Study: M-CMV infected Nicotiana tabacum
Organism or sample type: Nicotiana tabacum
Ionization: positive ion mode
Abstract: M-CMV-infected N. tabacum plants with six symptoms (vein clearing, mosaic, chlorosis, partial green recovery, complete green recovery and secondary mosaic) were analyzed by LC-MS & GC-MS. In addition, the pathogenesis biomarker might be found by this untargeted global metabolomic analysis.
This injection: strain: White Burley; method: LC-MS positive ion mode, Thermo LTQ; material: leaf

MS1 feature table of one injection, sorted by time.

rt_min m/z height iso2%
3.05 799.0 1.2e5 -
3.05 209.2 1.2e5 -
3.05 405.1 8.7e4 -
3.08 279.1 2.9e5 -
3.08 370.0 1.0e5 -
3.12 432.2 8.6e4 -
3.13 182.2 8.3e4 -
3.14 423.3 9.3e4 -
3.16 537.1 5.3e5 6
3.16 201.2 1.4e5 -
3.16 559.4 1.0e5 15
3.16 476.4 8.9e4 -
3.17 432.2 2.0e5 -
3.17 553.6 8.8e4 -
3.18 210.0 1.9e5 -
3.18 238.2 1.8e5 -
3.19 193.0 6.8e5 7
3.21 432.2 1.8e5 -
3.21 688.3 1.6e5 -
3.22 704.2 1.3e6 7
3.22 455.1 5.4e5 4
3.22 450.9 8.7e4 -
3.23 234.1 9.3e6 2
3.23 217.2 1.1e6 -
3.23 239.1 3.1e5 -
3.23 726.4 1.5e5 9
3.23 139.2 8.5e4 -
3.25 188.1 1.6e5 -
3.26 266.1 5.1e5 -
3.26 95.5 1.8e5 -
3.26 492.2 1.0e5 15
3.26 271.2 9.2e4 -
3.27 520.4 7.9e4 -
3.30 236.1 1.8e6 2
3.30 241.2 1.4e5 -
3.30 159.1 8.5e4 -
3.32 374.2 1.3e5 -
3.33 321.1 5.1e5 4
3.33 338.0 2.9e5 5
3.33 343.3 1.7e5 -
3.33 663.3 1.4e5 -
3.33 337.3 8.7e4 -
3.35 703.6 2.2e5 -
3.35 688.3 1.4e5 -
3.35 302.2 1.2e5 -
3.35 704.2 1.2e6 9
3.35 726.4 1.8e5 13
3.35 712.7 9.5e4 -
3.39 321.1 4.2e5 -
3.39 343.3 9.7e4 14
3.40 430.1 8.9e4 16
3.43 718.2 1.3e5 -
3.45 151.1 1.6e6 3
3.45 96.1 8.7e5 -
3.45 473.5 1.0e5 10
3.46 150.2 1.5e5 -
3.47 192.1 2.0e5 -
3.47 197.1 1.6e5 -
3.47 214.0 9.0e4 -
3.51 95.6 3.3e5 -
3.53 305.2 1.5e5 -
3.56 389.4 7.2e5 -
3.56 390.4 4.1e5 7
3.57 388.5 1.1e5 -
3.59 204.1 8.0e5 -
3.59 218.3 4.8e5 6
3.60 199.0 7.3e6 2
3.60 182.1 1.5e6 2
3.60 360.9 1.5e5 -
3.60 197.9 2.6e7 -
3.60 181.1 5.2e6 -
3.60 203.1 2.8e6 -
3.60 377.8 1.6e6 5
3.60 180.2 9.1e5 -
3.60 383.0 7.2e5 16
3.60 376.8 3.8e5 -
3.60 361.9 1.3e5 -
3.60 375.9 1.2e5 -
3.60 610.9 9.1e4 -
3.60 360.3 8.2e4 -
3.61 151.1 2.1e5 -
3.61 179.3 1.1e5 -
3.62 202.2 2.8e5 -
3.62 135.1 5.1e5 -
3.62 136.1 1.4e5 -
3.66 262.3 2.4e5 -
3.66 322.2 1.4e5 11
3.68 839.4 1.3e5 21
3.69 823.3 1.6e5 17
3.70 434.2 1.3e5 -
3.71 95.5 2.8e5 -
3.72 96.0 8.4e5 -
3.74 371.0 9.1e5 3
3.74 763.0 1.5e5 -
3.75 393.3 4.0e5 7
3.75 388.0 3.1e5 -
3.75 387.1 1.2e5 -
3.77 95.8 5.0e5 -
3.78 523.4 3.0e5 12
3.78 839.2 1.2e5 15
3.79 522.4 3.3e5 -
3.80 280.2 1.4e5 -
3.82 316.1 8.6e4 -
3.82 168.1 8.6e4 -
3.83 150.1 7.4e5 -
3.83 151.1 2.2e5 -
3.83 167.0 1.8e5 -
3.83 182.0 1.5e5 -
3.83 534.1 1.1e5 -
3.84 371.1 9.9e4 -
3.84 180.1 3.3e5 -
3.86 95.6 3.8e5 -
3.86 378.1 8.4e4 -
3.87 254.0 1.9e5 -
3.87 388.0 2.4e5 -
3.87 393.4 1.3e5 -
3.89 821.2 9.7e4 -
3.90 473.8 1.1e6 -
3.90 457.2 7.3e5 6
3.90 479.3 4.8e5 7
3.91 395.4 2.2e5 -
3.92 373.1 5.1e5 3
3.92 194.1 2.8e5 -
3.92 171.1 1.1e5 -
3.93 228.0 3.0e5 -
3.93 233.2 1.1e5 -
3.96 206.1 9.5e5 3
3.96 211.1 2.2e5 -
3.96 189.1 8.4e4 -
3.99 196.0 1.6e5 -
3.99 320.1 2.3e5 11
3.99 302.2 1.9e5 -
3.99 325.4 1.2e5 10
3.99 626.2 1.0e5 -
3.99 625.2 1.0e5 -
3.99 303.3 9.5e4 -
3.99 318.4 9.1e4 -
4.00 319.1 5.2e5 -
4.00 301.2 2.3e5 -
4.00 324.3 1.9e5 -
4.00 300.3 1.0e5 -
4.00 603.1 8.3e4 -
4.01 195.1 2.0e5 -
4.01 190.1 5.2e5 -
4.01 222.0 4.4e5 -
4.01 227.1 2.8e5 -
4.01 172.2 2.2e5 -
4.01 173.1 1.4e5 -
4.02 204.1 1.5e5 -
4.03 95.8 5.6e5 -
4.05 475.8 2.0e5 -
4.05 459.2 1.9e5 8
4.05 481.4 1.4e5 9
4.06 823.2 2.7e5 13
4.06 845.6 8.7e4 21
4.09 392.2 9.0e4 -
4.12 821.3 2.4e5 -
4.12 837.9 2.1e5 -
4.12 843.5 1.2e5 -
4.12 244.1 1.2e5 -
4.12 838.5 7.9e4 -
4.18 209.2 1.8e5 -
4.19 348.1 4.1e5 4
4.19 353.2 1.3e5 -
4.20 86.9 1.3e5 -
4.20 483.1 1.0e5 17
4.22 278.3 7.3e6 3
4.22 342.2 1.5e5 -
4.22 591.1 1.0e5 29
4.22 96.0 9.6e5 -
4.23 212.1 1.5e6 4
4.23 211.3 2.0e5 -
4.23 195.2 1.6e5 -
4.29 450.3 1.4e6 6
4.29 455.3 7.9e5 5
4.32 318.1 1.5e5 7
4.34 246.3 2.8e5 -
4.35 359.3 1.6e5 -
4.36 357.4 1.1e5 -
4.36 290.4 1.0e5 -
4.36 352.1 8.0e4 25
4.37 372.1 4.3e5 5
4.37 377.3 8.7e4 15
4.40 96.1 1.4e6 -
4.45 807.4 1.0e5 18
4.46 374.1 9.5e4 -
4.48 954.5 9.7e4 22
4.52 347.3 1.1e5 15
4.54 403.2 1.2e5 10
4.55 374.1 2.8e5 -
4.55 379.3 8.6e4 -
4.57 823.4 8.2e4 13
4.57 470.3 3.6e6 5
4.57 475.3 9.2e5 18
4.57 453.4 1.0e5 -
4.58 394.3 5.6e5 5
4.58 399.3 2.0e5 -
4.60 288.1 3.3e5 9
4.60 293.3 1.8e5 -
4.61 805.4 1.2e5 -
4.61 435.8 9.1e4 -
4.62 226.0 1.1e7 -
4.62 227.0 3.4e6 1
4.62 231.1 4.4e5 -
4.62 210.2 3.1e5 -
4.62 232.2 1.4e5 -
4.62 439.0 8.9e4 -
4.63 209.2 1.1e6 -
4.63 433.5 9.1e5 -
4.63 208.2 3.0e5 -
4.63 224.4 1.1e5 -
4.64 490.2 1.3e6 6
4.64 495.3 1.9e5 7
4.64 390.2 9.2e4 -
4.65 389.1 1.0e5 -
4.66 502.1 1.4e5 -
4.66 256.0 8.9e4 -
4.67 331.1 5.1e5 -
4.67 332.1 2.7e5 7
4.67 315.2 9.2e4 -
4.68 314.2 2.0e5 -
4.68 330.2 1.4e5 -
4.68 426.2 1.1e5 7
4.68 336.3 1.0e5 -
4.68 268.3 9.9e4 -
4.69 96.1 1.1e6 -
4.71 479.3 1.8e5 6
4.71 474.1 1.3e5 -
4.74 234.2 8.0e4 -
4.75 502.1 1.9e5 -
4.76 507.5 1.2e5 11
4.76 805.4 3.9e5 15
4.76 216.0 3.7e5 9
4.76 199.0 1.9e5 -
4.76 827.5 9.8e4 18
4.76 221.1 7.9e4 -
4.78 479.4 9.7e4 -
4.78 474.1 8.6e4 -
4.79 105.8 1.2e5 -
4.80 416.1 4.8e5 4
4.80 421.3 2.2e5 -
4.80 422.3 1.2e5 -
4.81 95.7 4.1e5 -
4.82 274.4 4.4e5 -
4.82 673.5 2.8e5 -
4.83 346.2 3.3e6 3
4.83 351.4 8.0e5 -
4.83 679.1 6.7e5 6
4.83 158.1 2.1e5 -
4.83 213.1 1.3e5 -
4.83 318.5 1.0e5 -
4.83 311.2 9.6e4 -
4.84 310.2 1.2e5 -
4.85 244.2 3.5e5 -
4.85 266.3 1.0e5 -
4.85 245.2 1.0e5 9
4.85 240.2 9.8e4 -
4.85 214.3 9.2e4 -
4.86 230.3 8.9e4 -
4.88 228.2 4.6e5 -
4.88 288.4 2.9e5 14
4.88 282.3 2.6e5 -
4.89 186.2 3.1e5 -
4.91 372.1 8.6e4 -
4.92 287.2 1.4e5 -
4.92 345.4 1.4e5 -
4.93 524.3 8.5e4 -
4.93 340.1 8.4e4 -
4.94 288.3 4.2e5 -
4.94 387.4 1.0e5 -
4.94 529.6 9.8e4 -
4.94 393.4 5.6e5 7
4.94 303.3 1.4e5 -
4.95 291.3 2.6e5 -
4.96 348.2 1.5e6 3
4.96 404.1 6.7e5 6
4.96 353.4 5.3e5 11
4.96 93.0 1.5e5 -
4.96 409.3 1.3e5 16
4.96 244.3 1.1e5 -
4.96 213.1 1.0e5 -
4.96 683.1 8.7e4 26
4.96 96.7 3.7e6 1
4.96 388.1 2.6e5 -
4.96 225.3 1.8e5 18
4.96 371.3 1.5e5 -
4.96 356.1 1.4e5 -
4.96 304.2 1.2e5 -
4.97 95.7 6.3e5 -
4.99 158.2 8.7e4 -
4.99 302.4 1.3e5 -
4.99 502.1 8.7e4 -
5.03 361.4 1.9e5 -
5.03 244.1 8.9e4 -
5.04 356.1 2.7e5 -
5.04 316.5 1.8e5 -
5.05 311.2 2.1e5 -
5.05 344.3 8.6e4 -
5.06 95.4 1.6e5 -
5.07 328.2 3.3e5 -
5.07 333.3 2.2e5 20
5.07 330.4 1.6e5 -
5.07 284.5 1.2e5 -
5.07 298.5 1.1e5 -
5.08 86.9 6.0e5 2
5.08 275.2 2.1e5 11
5.08 631.5 1.6e5 13
5.08 626.1 1.4e5 -
5.08 312.2 9.8e4 -
5.10 359.3 9.1e4 -
5.10 381.3 8.2e4 -
5.11 343.3 1.3e5 -
5.11 715.6 8.2e4 -
5.12 332.1 1.3e6 -
5.12 337.3 6.0e5 -
5.12 650.8 2.0e5 26
5.12 287.2 9.9e4 -
5.13 294.2 8.9e4 -
5.14 432.2 2.1e6 4
5.14 437.4 4.2e5 6
5.14 248.2 2.9e5 -
5.14 431.5 2.7e5 -
5.14 851.0 1.1e5 -
5.14 751.8 9.4e4 -
5.14 338.2 2.3e5 -
5.14 303.3 1.8e5 -
5.14 305.3 1.3e5 -
5.15 343.4 1.8e5 -
5.16 95.7 5.2e5 -
5.16 640.2 5.4e5 8
5.16 645.5 4.7e5 9
5.18 328.2 1.8e5 -
5.19 305.3 1.0e5 -
5.20 294.2 8.0e4 -
5.21 244.1 5.1e5 -
5.21 687.5 2.4e5 10
5.21 682.3 9.5e4 -
5.21 310.2 9.1e4 -
5.21 249.2 8.1e4 -
5.23 654.2 9.7e5 8
5.23 659.5 7.8e5 28
5.23 374.2 9.0e4 -
5.24 324.4 1.1e7 4
5.24 323.4 1.5e6 -
5.24 647.3 1.4e6 7
5.24 346.4 1.2e6 4
5.24 669.3 6.7e5 -
5.24 345.5 2.6e5 -
5.24 668.4 1.8e5 -
5.24 377.1 1.6e5 -
5.25 683.1 2.4e5 14
5.25 322.5 2.2e5 -
5.25 376.4 8.0e4 -
5.26 296.2 1.7e5 -
5.26 354.5 7.9e4 -
5.26 235.2 1.3e5 -
5.27 340.4 4.3e5 -
5.27 701.5 2.5e5 11
5.27 355.1 1.6e5 -
5.27 671.5 1.4e5 16
5.27 356.2 1.0e5 -
5.27 249.3 1.3e5 -
5.27 696.3 1.2e5 -
5.28 338.5 1.1e6 -
5.29 675.4 3.7e5 12
5.29 697.3 2.2e5 24
5.30 360.3 1.1e6 4
5.30 96.0 4.8e5 -
5.30 365.3 3.5e5 -
5.30 359.6 3.2e5 -
5.30 707.0 1.1e5 -
5.31 255.3 1.5e5 -
5.31 287.3 8.8e4 -
5.33 279.1 5.4e6 2
5.33 579.0 1.0e6 -
5.33 301.3 9.5e5 -
5.33 295.8 7.3e5 -
5.33 574.8 2.7e5 4
5.33 294.6 2.2e5 -
5.33 578.4 1.7e5 -
5.33 572.2 9.0e4 -
5.34 271.3 9.0e4 -
5.35 288.3 8.7e4 -
5.39 699.6 3.5e5 -
5.39 694.3 1.6e5 -
5.39 310.3 1.0e5 -
5.40 295.3 8.3e4 -
5.41 289.3 3.2e6 4
5.41 635.1 1.3e6 -
5.41 271.4 9.5e5 9
5.41 329.4 9.0e5 4
5.41 303.4 3.0e5 -
5.41 559.6 2.1e5 -
5.41 904.2 1.9e5 19
5.41 560.6 1.3e5 -
5.41 576.9 1.1e5 -
5.41 634.2 1.1e5 -
5.42 324.1 2.0e6 3
5.42 323.5 4.4e5 -
5.43 304.1 1.2e6 28
